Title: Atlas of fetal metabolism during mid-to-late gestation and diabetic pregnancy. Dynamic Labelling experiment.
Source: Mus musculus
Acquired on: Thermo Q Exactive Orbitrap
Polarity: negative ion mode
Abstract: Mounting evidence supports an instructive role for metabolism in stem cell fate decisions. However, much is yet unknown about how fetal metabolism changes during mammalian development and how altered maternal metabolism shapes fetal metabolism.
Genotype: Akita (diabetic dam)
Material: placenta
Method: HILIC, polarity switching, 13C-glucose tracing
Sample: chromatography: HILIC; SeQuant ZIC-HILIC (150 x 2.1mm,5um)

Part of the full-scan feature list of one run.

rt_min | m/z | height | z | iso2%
8.20 | 203.0658 | 2.3e5 | - | -
8.20 | 295.9650 | 2.2e5 | - | -
8.25 | 140.0101 | 2.2e7 | 1 | 1
8.25 | 426.0202 | 6.4e6 | 1 | -
8.25 | 94.9791 | 2.8e6 | - | -
8.25 | 281.0297 | 9.9e5 | - | -
8.25 | 134.0456 | 7.2e5 | 1 | -
8.25 | 346.0540 | 6.1e5 | 1 | -
8.31 | 333.0577 | 3.1e6 | 1 | 2
8.31 | 237.9873 | 1.3e6 | - | -
8.31 | 259.9694 | 7.5e5 | - | -
8.31 | 314.0174 | 5.4e5 | 1 | 4
8.31 | 291.0822 | 4.6e5 | 1 | -
8.31 | 219.9767 | 3.2e5 | - | -
8.36 | 96.9680 | 1.2e7 | 1 | 1
8.36 | 229.0104 | 1.7e6 | 1 | 4
8.36 | 122.9052 | 3.1e5 | - | -
8.42 | 322.0430 | 1.9e6 | 1 | 2
8.42 | 347.0380 | 4.4e5 | 1 | 6
8.47 | 133.0126 | 2.1e7 | 1 | 11
8.47 | 96.9680 | 1.6e7 | 1 | 1
8.47 | 115.0021 | 4.7e6 | - | -
8.47 | 194.9449 | 1.9e6 | - | -
8.47 | 176.9343 | 1.9e6 | - | -
8.47 | 274.1397 | 8.9e5 | 1 | -
8.47 | 116.0054 | 8.2e5 | - | -
8.47 | 216.9270 | 7.9e5 | - | -
8.47 | 230.9954 | 5.8e5 | 1 | -
8.47 | 314.9039 | 5.0e5 | - | -
8.47 | 117.0087 | 4.4e5 | - | -
8.47 | 292.9221 | 4.0e5 | - | -
8.47 | 118.9499 | 3.4e5 | - | -
8.47 | 198.9163 | 3.2e5 | - | -
8.53 | 78.9575 | 5.8e6 | - | -
8.53 | 259.0212 | 1.9e6 | 1 | 7
8.53 | 560.1373 | 5.5e5 | 1 | -
8.53 | 265.0413 | 2.7e5 | - | -
8.53 | 262.0312 | 2.5e5 | 1 | 15
8.53 | 336.8857 | 2.4e5 | - | -
8.53 | 307.1497 | 2.4e5 | 1 | -
8.53 | 254.9120 | 2.3e5 | - | -
8.53 | 236.9012 | 2.3e5 | - | -
8.53 | 279.5652 | 2.0e5 | 2 | -
8.59 | 207.0131 | 9.0e5 | - | -
8.59 | 423.0201 | 2.3e5 | - | -
8.59 | 349.0199 | 2.1e5 | 1 | -
8.64 | 445.0508 | 1.9e6 | 1 | -
8.64 | 124.0057 | 4.6e5 | - | -
8.64 | 195.9906 | 2.4e5 | - | -
8.64 | 152.0006 | 2.2e5 | - | -
8.70 | 629.1317 | 5.3e5 | 1 | 6
8.76 | 482.0995 | 2.0e6 | 1 | 8
8.76 | 289.0317 | 1.4e6 | 1 | 15
8.76 | 174.9453 | 3.3e5 | - | -
8.76 | 240.5460 | 2.7e5 | 2 | -
8.76 | 321.0617 | 2.3e5 | 1 | -
8.76 | 292.0418 | 2.3e5 | - | -
8.81 | 135.0282 | 9.7e6 | 1 | 1
8.81 | 179.0545 | 9.5e6 | 1 | 1
8.81 | 161.0439 | 1.2e6 | 1 | -
8.81 | 359.1177 | 5.4e5 | - | -
8.81 | 367.1031 | 4.2e5 | - | -
8.81 | 201.0365 | 3.2e5 | - | -
8.81 | 277.0316 | 3.0e5 | - | -
8.81 | 283.0286 | 2.7e5 | - | -
8.81 | 395.0616 | 2.6e5 | - | -
8.81 | 299.0135 | 2.6e5 | - | -
8.81 | 361.0053 | 2.2e5 | - | -
8.87 | 241.0105 | 1.6e6 | 1 | 1
8.87 | 230.9954 | 3.1e5 | - | -
8.87 | 341.1071 | 2.6e5 | 1 | -
8.93 | 503.1594 | 2.5e5 | 1 | -
8.93 | 296.0068 | 2.4e5 | 1 | -
8.98 | 565.0449 | 3.8e6 | 1 | 12
8.98 | 571.0650 | 6.3e5 | 1 | 5
8.98 | 568.0549 | 5.7e5 | 1 | 19
8.98 | 282.0192 | 5.4e5 | 2 | -
8.98 | 587.0269 | 2.8e5 | 1 | 12
9.04 | 425.0788 | 3.0e6 | 1 | 7
9.04 | 447.0606 | 2.4e5 | 1 | -
9.16 | 362.0493 | 7.3e6 | 1 | 2
9.16 | 254.9805 | 1.2e6 | 1 | 4
9.16 | 384.0310 | 4.5e5 | 1 | -
9.22 | 259.0213 | 2.8e6 | 1 | 5
9.22 | 241.0582 | 3.1e5 | 1 | -
9.22 | 265.0414 | 2.4e5 | - | -
9.33 | 505.9858 | 2.0e6 | 1 | 4
9.33 | 402.9930 | 8.4e5 | 1 | 3
9.33 | 426.0204 | 5.2e5 | 1 | -
9.33 | 307.1498 | 2.6e5 | 1 | -
9.33 | 527.9678 | 2.1e5 | 1 | -
9.45 | 146.0443 | 6.6e5 | 1 | -
9.45 | 172.9564 | 6.0e5 | - | -
9.45 | 154.9458 | 4.2e5 | - | -
9.51 | 665.2117 | 6.9e5 | 1 | 8
9.68 | 96.9586 | 9.2e5 | - | -
9.68 | 288.9485 | 2.5e5 | - | -
9.68 | 402.0089 | 2.2e5 | - | -
9.74 | 184.9841 | 1.4e6 | 1 | 3
9.74 | 88.9865 | 7.2e5 | - | -
9.74 | 187.9942 | 2.4e5 | - | -
9.80 | 588.0723 | 6.5e5 | 1 | 5
9.80 | 351.0552 | 2.4e5 | - | -
9.80 | 226.9404 | 2.3e5 | - | -
9.85 | 611.1417 | 2.1e7 | 1 | 10
9.85 | 96.9586 | 7.7e6 | - | -
9.85 | 305.0674 | 7.6e6 | 2 | -
9.85 | 94.9791 | 2.9e6 | - | -
9.85 | 633.1235 | 1.6e6 | 1 | 10
9.85 | 709.1090 | 6.0e5 | 1 | 16
9.85 | 306.0657 | 5.6e5 | 2 | -
9.85 | 655.1053 | 5.5e5 | 1 | 8
9.85 | 289.0665 | 5.4e5 | - | -
9.85 | 271.0560 | 5.1e5 | - | -
9.85 | 272.0877 | 4.5e5 | 1 | -
9.85 | 731.0914 | 3.3e5 | 1 | 17
9.85 | 304.0595 | 2.8e5 | - | -
9.85 | 293.5327 | 2.6e5 | - | -
9.85 | 677.0872 | 2.2e5 | 1 | 9
9.85 | 338.0471 | 2.1e5 | - | -
9.85 | 753.0737 | 2.0e5 | 1 | -
9.90 | 640.1369 | 1.3e6 | 1 | 7
9.90 | 118.9404 | 6.1e5 | - | -
9.90 | 216.9080 | 3.9e5 | - | -
9.90 | 98.9543 | 3.9e5 | - | -
9.90 | 174.9358 | 3.1e5 | - | -
9.90 | 252.9135 | 2.6e5 | - | -
9.96 | 261.0717 | 3.0e5 | - | -
9.96 | 170.9953 | 2.4e5 | - | -
10.02 | 353.0027 | 2.0e5 | - | -
10.13 | 124.0059 | 1.2e6 | - | -
10.30 | 604.0672 | 2.1e6 | 1 | 11
10.30 | 301.5301 | 6.7e5 | 2 | -
10.30 | 610.0871 | 2.8e5 | 1 | -
10.36 | 94.9791 | 2.8e6 | 1 | -
10.36 | 442.0150 | 6.9e5 | 1 | -
10.36 | 607.0771 | 3.3e5 | 1 | 17
10.36 | 626.0489 | 2.6e5 | 1 | -
10.42 | 482.9590 | 3.0e5 | 1 | -
10.48 | 162.9588 | 2.3e5 | - | -
10.59 | 535.0817 | 3.8e5 | 2 | -
10.66 | 191.0182 | 1.7e7 | 1 | 20
10.66 | 111.0072 | 3.4e6 | - | -
10.66 | 112.0105 | 9.6e5 | 1 | 10
10.66 | 194.0283 | 8.5e5 | - | -
10.66 | 113.0139 | 5.2e5 | - | -
10.66 | 173.0076 | 4.4e5 | 1 | 19
10.66 | 87.0072 | 3.9e5 | - | -
10.66 | 129.0177 | 3.6e5 | - | -
10.66 | 294.9920 | 2.6e5 | 1 | 18
10.66 | 195.0318 | 2.6e5 | 1 | -
10.66 | 234.9822 | 2.4e5 | 1 | 21
10.82 | 338.9870 | 1.4e6 | 1 | 8
10.82 | 341.9970 | 2.5e5 | 1 | 13
10.82 | 345.0071 | 2.2e5 | - | -
10.99 | 94.9791 | 2.8e6 | - | -
11.17 | 462.0646 | 2.3e5 | 1 | -
11.17 | 230.5283 | 2.1e5 | 2 | -
11.40 | 116.9270 | 2.7e6 | - | -
11.40 | 194.9043 | 2.7e6 | - | -
11.40 | 272.8821 | 4.5e5 | - | -
11.40 | 195.9043 | 4.3e5 | 1 | 3
11.40 | 131.0810 | 2.8e5 | 1 | -
11.40 | 117.9271 | 2.7e5 | 1 | -
11.40 | 521.9806 | 2.1e5 | 1 | -
11.51 | 94.9791 | 3.0e6 | - | -
11.51 | 338.9871 | 3.8e5 | - | -
11.80 | 188.9378 | 2.3e5 | - | -
11.86 | 228.9304 | 4.2e5 | - | -
11.91 | 162.9587 | 3.0e5 | - | -
12.19 | 94.9791 | 3.0e6 | - | -
12.19 | 323.1445 | 3.5e5 | 1 | -
12.64 | 94.9791 | 2.8e6 | - | -
12.64 | 320.0608 | 4.3e5 | 1 | -
12.64 | 302.0504 | 4.0e5 | 1 | -
12.76 | 232.9233 | 2.6e5 | - | -
12.92 | 94.9791 | 3.2e6 | - | -
12.98 | 145.0966 | 8.5e6 | 1 | -
12.98 | 313.1844 | 1.6e6 | 1 | 1
12.98 | 319.0619 | 3.2e5 | - | -
12.98 | 185.0892 | 3.1e5 | 1 | -
12.98 | 291.0538 | 2.3e5 | 1 | -
13.42 | 94.9791 | 3.1e6 | - | -
13.47 | 172.9564 | 1.3e6 | - | -
13.53 | 76.9685 | 7.1e5 | - | -
13.58 | 173.1028 | 4.5e6 | 1 | -
13.58 | 131.0810 | 1.8e6 | 1 | -
13.58 | 154.9458 | 9.4e5 | - | -
13.58 | 195.0848 | 6.3e5 | 1 | -
13.58 | 178.0582 | 3.9e5 | 1 | -
13.58 | 235.0774 | 2.4e5 | 1 | -
13.80 | 94.9791 | 3.2e6 | - | -
13.80 | 76.9685 | 6.8e5 | - | -
13.91 | 162.9587 | 2.8e5 | - | -
14.19 | 94.9791 | 3.0e6 | - | -
14.53 | 187.1185 | 6.4e5 | 1 | -
14.64 | 94.9914 | 5.8e5 | - | -
14.98 | 94.9914 | 6.5e5 | - | -
15.26 | 94.9791 | 3.1e6 | - | -
15.48 | 94.9791 | 3.0e6 | - | -
